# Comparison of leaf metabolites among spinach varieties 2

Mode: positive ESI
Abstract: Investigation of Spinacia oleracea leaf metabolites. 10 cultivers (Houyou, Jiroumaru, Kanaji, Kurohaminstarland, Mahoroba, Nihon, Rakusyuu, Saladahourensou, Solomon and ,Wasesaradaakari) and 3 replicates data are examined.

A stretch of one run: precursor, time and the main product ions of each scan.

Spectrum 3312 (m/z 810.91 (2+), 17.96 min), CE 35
1222.58 6
1221.59 7
1166.60 4
1165.49 9
1164.50 18
1067.49 1
1066.53 4
1065.51 7
995.40 2
994.44 4
802.05 2
793.46 9
789.02 2
788.10 18
737.42 9
736.58 100
728.00 8
727.34 3
722.60 14
682.30 2
680.63 21
679.87 36
666.88 2
666.06 15
555.43 2
538.30 1
439.11 2
308.17 3

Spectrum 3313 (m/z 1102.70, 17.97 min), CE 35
1084.69 36
1083.53 6
1044.63 24
1043.87 7
989.33 7
971.60 9
893.38 10
892.38 10
834.43 4
745.45 3
666.35 100
665.28 76
648.34 27
647.32 25
632.39 4
608.35 10
607.28 5
599.41 4
514.19 5
505.23 4
504.24 4
487.37 7
486.33 20
485.29 13
391.21 6
372.28 5
340.32 4
339.27 4

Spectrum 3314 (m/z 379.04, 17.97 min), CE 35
310.96 100
310.00 30

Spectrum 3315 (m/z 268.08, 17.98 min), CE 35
249.99 79
240.09 2
226.21 1
222.08 100
136.13 1

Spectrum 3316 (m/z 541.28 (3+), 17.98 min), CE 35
1222.60 1
737.48 17
736.82 100
680.55 5
627.54 2
626.35 1
583.00 2
529.51 2
526.20 6
525.55 2
524.81 1
510.02 13
497.93 6
492.26 1
491.55 15
484.45 1
453.66 1

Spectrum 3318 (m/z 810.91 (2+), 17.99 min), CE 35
1222.55 4
1221.61 7
1181.72 2
1166.65 2
1165.64 8
1164.59 18
1066.60 3
1065.50 7
995.44 1
994.42 5
801.66 4
794.23 3
793.27 12
789.04 3
788.05 14
780.40 2
737.43 12
736.56 100
728.43 2
727.70 6
723.48 2
722.58 12
682.13 2
680.17 55
666.06 11
538.30 3
439.21 2
308.20 2

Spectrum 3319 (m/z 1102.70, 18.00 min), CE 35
1084.61 40
1083.78 17
1044.54 22
1043.49 11
989.50 5
971.58 6
970.61 5
893.40 7
892.41 12
874.50 4
860.36 3
834.40 5
746.34 5
745.29 3
666.26 86
665.27 100
648.26 23
647.29 30
633.35 3
632.46 4
607.25 12
598.32 7
514.20 5
504.38 9
487.46 3
486.36 25
485.37 23
339.11 7

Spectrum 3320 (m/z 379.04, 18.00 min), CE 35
310.98 100
310.00 30

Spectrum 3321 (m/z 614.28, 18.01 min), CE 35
604.79 15
598.68 14
596.97 85
596.30 100
590.98 37
588.25 27
582.58 26
567.31 79
554.20 24
546.36 23
537.85 14
533.37 16
532.21 14
508.79 14
505.80 22
485.17 13
457.49 19
456.34 21
452.42 40
451.32 76
449.47 18
448.54 29
438.91 13
415.60 18
401.36 24
400.34 24
341.36 13
200.15 17

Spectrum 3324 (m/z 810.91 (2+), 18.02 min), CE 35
1222.56 8
1221.59 13
1166.54 4
1165.51 15
1164.53 35
1066.55 6
1065.51 14
994.60 5
801.84 8
793.38 17
789.04 3
788.14 27
780.22 3
737.03 95
736.37 100
728.38 4
727.63 9
723.54 4
722.67 25
680.90 12
680.04 96
671.34 4
666.92 4
666.03 20
538.28 4
456.18 4
439.11 3
308.16 3

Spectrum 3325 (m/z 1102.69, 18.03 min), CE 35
1084.72 45
1083.78 14
1074.69 5
1044.48 20
1043.53 8
989.42 7
971.60 8
970.77 7
893.39 8
892.38 12
891.30 5
745.91 8
666.40 100
665.35 90
648.38 23
647.35 21
620.56 4
608.32 11
607.37 8
536.15 4
514.29 4
504.32 6
487.27 4
486.38 21
485.37 20
357.10 4
340.34 5
339.24 6

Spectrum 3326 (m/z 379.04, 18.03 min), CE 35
310.99 100
310.01 29

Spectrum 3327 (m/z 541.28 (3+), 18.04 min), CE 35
808.39 1
736.98 100
736.34 12
680.57 3
626.49 1
583.13 1
574.48 1
525.95 7
519.43 1
509.99 5
498.43 1
497.70 1
491.59 16
453.95 2

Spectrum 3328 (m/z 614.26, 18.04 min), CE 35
605.50 12
604.86 18
601.72 11
597.28 16
596.40 100
582.94 18
580.91 15
579.24 18
566.71 14
558.30 9
546.81 17
539.59 9
538.90 13
532.07 23
519.68 14
517.27 41
485.16 11
483.37 14
471.40 11
457.26 12
451.26 9
450.33 20
449.47 10
414.10 9
401.32 8
398.26 13
396.34 10
350.18 10

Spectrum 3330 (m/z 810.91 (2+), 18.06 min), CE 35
1359.69 1
1358.63 2
1222.64 3
1221.50 8
1166.73 2
1165.59 10
1164.54 16
1066.63 3
1065.57 7
995.61 2
994.52 4
802.12 2
794.10 3
793.16 8
788.87 3
788.08 25
780.51 2
737.49 11
736.56 100
728.21 4
727.46 3
722.57 11
680.99 4
680.12 46
666.15 17
456.34 2
439.32 2
308.34 3

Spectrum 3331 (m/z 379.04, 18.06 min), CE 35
311.03 100
309.99 30

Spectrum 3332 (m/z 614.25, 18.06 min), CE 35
604.94 22
596.77 43
596.01 100
590.67 28
588.08 18
584.87 22
584.10 19
581.50 16
579.45 14
578.13 14
574.80 16
568.00 21
566.83 48
555.20 10
539.31 23
537.72 23
536.00 11
526.00 32
524.54 25
515.67 19
489.96 10
452.22 32
450.25 11
448.15 10
401.49 14
400.70 20
399.53 24
381.34 13

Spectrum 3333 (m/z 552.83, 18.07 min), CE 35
547.27 34
543.83 19
541.81 100
536.10 13
535.37 15
533.85 42
529.14 18
521.39 15
519.98 16
509.70 28
504.05 15
498.37 38
486.81 15
483.10 11
481.75 12
473.77 17
466.41 22
457.05 64
432.66 16
429.41 12
425.99 68
420.45 19
390.22 16
362.16 22
324.25 22
297.16 17
268.87 16
250.98 19

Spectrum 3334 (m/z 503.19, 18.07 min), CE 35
492.46 5
486.27 5
485.15 20
467.26 6
440.18 3
421.78 6
396.65 16
389.81 4
383.19 3
360.98 4
358.45 3
341.17 92
339.76 3
335.15 4
333.44 6
323.20 100
311.18 31
267.46 2
261.16 12
221.20 3
217.05 9
187.15 28
178.22 3
175.09 18
172.15 4
163.16 20
161.08 7
155.27 4

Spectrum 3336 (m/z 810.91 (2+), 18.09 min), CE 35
1222.65 4
1221.57 8
1166.68 2
1165.56 10
1164.53 16
1066.48 3
1065.46 9
995.53 2
994.40 5
802.05 3
801.33 2
793.86 6
793.10 6
788.79 8
787.94 14
780.14 2
737.50 15
736.55 100
728.35 3
727.53 7
723.49 2
722.69 16
714.53 2
680.57 21
679.94 42
666.92 2
666.05 15
439.26 2

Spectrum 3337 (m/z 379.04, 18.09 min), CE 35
311.03 100
310.06 34

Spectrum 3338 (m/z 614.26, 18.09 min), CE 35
605.08 17
602.52 27
600.04 63
597.46 100
596.43 61
591.56 19
588.57 23
584.42 24
581.29 54
578.58 58
569.94 33
566.74 37
531.59 83
503.36 22
500.91 33
479.59 20
453.12 23
452.16 38
451.33 20
450.37 17
449.47 16
424.14 43
402.30 18
401.17 21
399.45 45
367.57 49
303.32 17
239.33 27

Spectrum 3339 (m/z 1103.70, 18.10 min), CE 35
1085.64 66
1084.55 8
1075.38 5
1045.49 37
1044.28 6
972.47 10
894.43 9
893.36 19
876.86 7
746.15 6
667.39 73
666.31 100
665.41 58
649.51 31
648.37 40
647.37 16
609.49 6
608.44 8
607.68 6
599.47 7
505.31 7
487.38 22
486.39 27
485.37 17
393.47 4
392.45 6
341.36 4
340.14 10

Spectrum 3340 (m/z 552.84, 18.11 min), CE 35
543.07 17
542.17 48
541.34 26
538.36 100
536.15 19
535.33 19
529.97 18
529.32 16
527.63 44
525.79 15
520.17 22
510.52 20
508.28 17
504.14 32
498.01 16
495.66 16
494.63 18
491.31 26
489.97 26
487.39 14
481.03 30
473.13 19
468.38 20
457.17 19
439.23 20
421.29 16
390.21 20
324.21 24

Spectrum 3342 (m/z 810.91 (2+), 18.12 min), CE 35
1222.58 5
1221.58 7
1166.63 2
1165.58 9
1164.49 16
1066.53 4
1065.51 9
995.42 2
994.46 6
801.65 5
793.93 6
793.13 7
789.03 3
788.18 19
737.44 10
736.55 100
727.76 4
722.58 12
682.69 1
681.06 5
680.06 51
671.56 2
666.13 14
609.31 2
555.45 2
538.25 3
439.23 2
308.21 2

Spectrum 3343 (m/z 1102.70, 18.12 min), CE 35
1084.57 43
1083.56 11
1044.50 18
1043.64 11
989.59 4
988.60 3
971.52 7
970.48 4
893.38 8
892.38 15
891.56 5
834.45 6
746.45 4
666.32 75
665.32 100
648.30 24
647.25 29
608.34 4
607.31 9
598.31 6
536.05 4
514.28 3
505.25 3
487.41 4
486.34 18
485.31 25
391.16 6
339.27 12

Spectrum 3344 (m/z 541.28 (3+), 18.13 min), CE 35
1223.00 2
737.44 12
736.78 100
680.27 4
583.04 2
529.51 2
525.83 6
510.45 2
509.76 8
504.48 1
498.56 1
497.90 3
491.54 15
482.11 3
475.22 1
456.24 1
404.95 1

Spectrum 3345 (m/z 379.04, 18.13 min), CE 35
310.99 100
309.98 29

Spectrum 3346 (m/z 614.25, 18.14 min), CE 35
596.10 30
591.04 22
582.38 55
581.15 100
567.20 62
566.34 90
556.30 23
553.34 25
552.38 20
541.23 16
531.55 35
525.71 20
511.78 43
510.89 50
456.19 51
451.49 17
448.29 42
445.03 20
401.32 24
400.28 20
381.24 17
369.07 22
357.09 49
346.98 20
286.36 20
277.17 24
231.20 30
219.08 21

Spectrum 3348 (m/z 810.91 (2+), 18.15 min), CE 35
1222.73 5
1221.56 14
1166.53 3
1165.55 15
1164.53 36
1066.63 6
1065.59 14
995.74 3
994.43 6
801.51 8
794.04 10
793.06 13
788.99 4
788.12 30
737.03 100
736.39 93
728.57 4
727.77 12
723.06 15
722.40 15
681.07 7
680.10 84
671.40 4
666.98 3
666.07 25
555.41 3
538.40 4
308.35 5

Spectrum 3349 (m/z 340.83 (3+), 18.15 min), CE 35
475.36 7
462.25 2
461.41 100
452.37 9
447.22 3
438.37 10
430.38 1
402.84 3
396.76 2
331.67 8
325.74 21
325.06 2
315.81 2
301.94 1
292.60 1

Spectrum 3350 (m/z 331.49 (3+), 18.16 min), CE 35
475.42 23
461.41 100
453.32 1
452.46 3
447.39 28
438.38 11
437.17 2
430.38 1
424.41 9
416.10 1
402.83 2
397.41 2
396.79 11
322.32 19
316.40 31
315.68 15
307.28 2
306.36 8
301.38 1
298.95 1
153.14 1

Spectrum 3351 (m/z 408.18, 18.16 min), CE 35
390.32 2
333.25 12
279.08 100
262.12 42
162.06 14
159.00 1
144.05 1

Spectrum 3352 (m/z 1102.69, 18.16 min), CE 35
1084.60 45
1083.54 5
1044.48 32
1043.39 8
989.61 4
971.48 6
970.46 4
893.48 6
892.44 11
891.34 4
746.52 4
745.50 4
666.32 90
665.28 100
648.38 30
647.32 35
633.39 4
608.37 4
607.35 10
598.36 5
537.28 3
536.13 5
504.30 6
487.31 3
486.31 18
485.29 21
391.11 5
339.28 8

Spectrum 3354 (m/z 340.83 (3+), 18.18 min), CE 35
475.52 10
466.60 1
461.42 100
452.44 11
448.00 1
447.28 3
438.91 3
438.27 5
430.20 2
411.75 1
403.39 1
402.66 2
396.98 4
331.64 7
326.55 1
325.66 20
315.91 3
302.05 2

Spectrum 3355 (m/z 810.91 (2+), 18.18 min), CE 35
1222.60 7
1221.54 10
1165.63 13
1164.53 22
1066.41 5
1065.43 12
995.56 4
994.37 7
801.67 7
794.12 7
793.27 12
789.03 4
788.05 28
737.11 64
736.39 100
727.90 10
723.76 2
722.60 16
680.53 34
679.85 46
671.22 3
667.02 2
666.09 17
555.22 3
538.35 2
456.30 3
439.21 3
308.15 4

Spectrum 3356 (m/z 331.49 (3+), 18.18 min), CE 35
488.35 1
475.39 29
461.43 100
453.06 1
452.11 2
447.54 30
438.46 11
437.52 3
430.26 1
424.40 13
416.97 2
402.89 3
397.39 4
396.77 8
322.26 21
316.35 40
315.70 14
307.05 4
306.37 8
298.66 2
283.49 2
153.16 1

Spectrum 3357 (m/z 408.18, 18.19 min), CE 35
390.18 3
333.20 13
279.13 100
262.00 46
162.02 11

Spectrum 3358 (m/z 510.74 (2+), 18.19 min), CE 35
502.42 2
501.73 9
497.43 2
496.82 3
487.97 19
461.40 48
452.41 98
447.29 3
438.39 100
429.96 4
424.95 2
424.28 7

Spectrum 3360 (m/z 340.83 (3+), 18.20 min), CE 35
475.50 9
467.18 1
461.88 35
461.26 100
452.39 13
447.43 6
438.95 4
438.26 6
430.47 2
402.68 3
396.96 4
331.70 11
325.65 35
316.53 2
315.87 2
308.00 2
301.87 2

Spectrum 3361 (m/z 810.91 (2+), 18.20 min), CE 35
1222.55 4
1221.55 5
1166.64 2
1165.60 9
1164.53 15
1066.54 4
1065.56 8
995.46 3
994.50 5
802.11 4
801.50 3
793.63 6
792.98 4
789.07 3
788.13 18
737.52 8
736.61 100
727.82 6
722.62 15
680.94 6
680.17 52
666.63 6
665.93 7
657.49 3
456.34 3
439.31 2
421.25 2
308.21 2

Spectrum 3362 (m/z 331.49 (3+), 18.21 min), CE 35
475.43 21
461.43 100
452.49 3
447.82 9
447.15 20
438.37 10
437.32 2
430.48 2
424.97 1
424.29 7
416.68 2
403.27 2
396.88 14
322.31 19
317.30 2
316.34 27
315.72 22
307.09 1
306.31 13
300.54 2
298.60 1
153.16 1

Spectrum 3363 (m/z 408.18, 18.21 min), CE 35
390.16 3
333.27 12
279.11 100
262.02 44
162.04 13

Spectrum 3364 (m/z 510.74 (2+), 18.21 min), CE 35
501.87 13
496.82 3
488.02 22
461.43 48
452.39 100
447.48 3
438.42 99
430.34 3
429.73 4
424.55 8

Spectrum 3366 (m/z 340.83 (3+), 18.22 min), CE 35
502.58 1
475.87 4
475.22 11
461.82 46
461.18 100
452.89 3
452.12 10
447.50 3
438.89 4
438.18 11
424.54 1
411.99 1
403.43 1
402.75 3
396.93 7
331.65 13
325.61 34
316.66 1
315.91 4
307.95 3
301.94 2
292.52 3

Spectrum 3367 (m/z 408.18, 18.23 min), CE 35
390.20 2
333.25 12
279.09 100
262.13 44
162.13 12

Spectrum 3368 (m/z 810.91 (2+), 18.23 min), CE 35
1222.68 4
1221.63 6
1165.47 6
1164.48 16
1066.50 3
1065.50 6
995.53 2
994.57 3
801.87 3
793.99 2
793.17 9
789.14 2
788.48 6
787.88 9
737.59 10
736.56 100
728.52 1
727.58 4
723.14 7
722.41 8
681.05 3
680.14 47
666.48 6
665.84 7
609.31 1
456.27 1
439.24 2
308.27 1

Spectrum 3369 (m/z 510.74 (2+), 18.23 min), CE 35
502.82 1
501.91 9
497.44 1
496.80 4
487.98 20
474.94 2
461.44 48
452.38 100
447.34 2
443.54 1
438.39 95
430.49 2
429.74 3
424.95 2
424.33 5

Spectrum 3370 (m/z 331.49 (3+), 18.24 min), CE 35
475.44 25
461.40 100
452.54 2
447.92 7
447.23 23
439.11 1
438.23 8
437.39 3
430.49 2
424.90 4
424.26 9
423.39 2
416.77 2
402.86 3
396.94 15
322.36 19
316.43 29
315.80 23
309.78 1
306.43 7
298.54 1
283.38 1
153.21 2

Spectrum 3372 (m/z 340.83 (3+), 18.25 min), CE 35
475.46 6
466.61 1
462.31 2
461.40 100
452.38 12
447.39 3
438.34 11
403.37 1
402.68 3
396.94 3
388.81 1
331.71 6
325.68 21
315.79 3
307.97 2
301.88 2
292.66 1

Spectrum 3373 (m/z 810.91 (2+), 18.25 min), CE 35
1222.74 5
1221.55 7
1166.55 2
1165.54 10
1164.60 18
1067.69 2
1066.58 2
1065.52 8
995.46 3
994.56 3
801.71 4
793.94 3
793.19 7
789.06 2
788.11 17
780.21 2
764.30 2
737.43 13
736.57 100
727.65 5
723.47 3
722.64 14
680.98 4
680.07 50
666.03 11
555.36 1
439.16 2
308.27 3
